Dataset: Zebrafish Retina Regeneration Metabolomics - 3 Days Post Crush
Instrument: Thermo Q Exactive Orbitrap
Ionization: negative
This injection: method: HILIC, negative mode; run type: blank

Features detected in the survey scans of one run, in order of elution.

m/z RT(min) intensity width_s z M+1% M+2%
124.006 0.06 2.3e5 7 - - -
191.007 0.08 3.8e4 15 - - -
341.825 0.10 4.0e4 7 - - -
147.029 0.12 1.3e5 13 - - -
258.845 0.12 4.5e4 5 - - -
215.017 0.12 3.6e4 6 - - -
87.019 0.12 3.3e4 6 - - -
141.020 0.13 7.9e4 51 - - -
316.891 0.13 5.4e4 49 - - -
228.205 0.17 4.7e4 106 - - -
126.019 0.17 4.6e4 14 - - -
215.129 0.17 4.1e4 9 - - -
202.906 0.20 1.0e5 13 - - -
136.862 0.20 7.4e4 10 - - -
374.329 0.20 5.2e4 7 - - -
252.969 0.20 5.0e4 35 - - -
293.892 0.20 4.3e4 6 - - -
98.955 0.20 3.8e4 17 - - -
158.948 0.22 5.3e4 47 - - -
127.049 0.22 3.8e4 10 - - -
112.039 0.24 5.0e4 80 - - -
220.147 0.24 4.9e4 14 - - -
351.135 0.24 4.5e4 7 - - -
218.858 0.24 3.9e4 23 - - -
177.884 0.24 3.8e4 17 - - -
241.953 0.24 3.7e4 13 - - -
113.988 0.24 3.4e4 12 - - -
143.034 0.25 5.6e4 122 - - -
163.911 0.25 4.4e4 25 - - -
130.058 0.25 4.4e4 51 - - -
227.093 0.25 3.7e4 10 - - -
158.925 0.27 3.9e4 8 - - -
210.842 0.27 3.7e4 8 - - -
161.935 0.27 3.2e4 8 - - -
239.872 0.29 5.3e4 13 - - -
110.024 0.29 4.6e4 15 - - -
192.970 0.29 3.5e4 9 - - -
208.098 0.29 3.5e4 13 - - -
283.894 0.31 2.9e4 5 - - -
215.017 0.32 4.1e4 7 - - -
